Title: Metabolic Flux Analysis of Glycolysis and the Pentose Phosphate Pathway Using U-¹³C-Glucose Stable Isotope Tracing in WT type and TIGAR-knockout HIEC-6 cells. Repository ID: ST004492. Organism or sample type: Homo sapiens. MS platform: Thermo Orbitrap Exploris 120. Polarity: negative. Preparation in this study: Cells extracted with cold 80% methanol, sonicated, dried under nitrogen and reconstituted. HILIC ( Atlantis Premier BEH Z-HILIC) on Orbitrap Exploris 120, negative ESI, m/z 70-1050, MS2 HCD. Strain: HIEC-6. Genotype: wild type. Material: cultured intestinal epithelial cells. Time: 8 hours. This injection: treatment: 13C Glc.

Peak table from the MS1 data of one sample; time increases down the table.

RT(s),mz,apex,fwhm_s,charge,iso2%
488,132.9002,2.5e5,3,-,-
488,136.8917,1.5e6,1,-,-
488,158.9391,7.9e5,2,-,-
488,99.9257,2.5e5,4,-,-
489,195.9058,1.7e6,3,-,-
489,136.8917,1.5e6,4,-,-
489,176.8953,4.1e5,3,-,-
490,168.9893,9.0e5,5,-,-
491,192.9114,5.5e5,4,-,-
491,209.1547,1.7e5,48,-,-
492,195.9058,1.6e6,6,-,-
492,132.9002,2.4e5,2,-,-
492,118.9271,2.6e5,2,-,-
492,135.8948,5.1e5,5,-,-
493,99.9257,2.6e5,4,-,-
494,158.9391,8.0e5,6,-,-
494,168.9894,9.3e5,4,-,-
494,120.0316,2.0e5,2,-,-
494,211.9292,2.2e5,16,-,-
495,136.8917,1.4e6,3,-,-
495,141.0169,1.1e6,1,-,-
495,118.9269,3.2e5,4,-,-
495,114.9341,5.6e5,22,-,-
496,191.9838,2.8e5,3,-,-
496,132.9002,2.5e5,5,-,-
497,141.0169,1.1e6,7,-,-
497,158.9391,8.8e5,3,-,-
497,154.9474,1.7e5,11,-,-
498,136.8917,1.6e6,4,-,-
498,192.9114,4.8e5,5,-,-
498,99.9257,2.6e5,6,-,-
499,158.9391,8.0e5,5,-,-
499,191.9838,2.6e5,2,-,-
501,136.8917,1.6e6,4,-,-
501,135.8948,5.9e5,5,-,-
501,118.9269,3.0e5,7,-,-
501,191.9838,2.3e5,1,-,-
501,132.9002,2.8e5,8,-,-
502,168.9894,9.8e5,3,-,-
502,99.9257,2.2e5,1,-,-
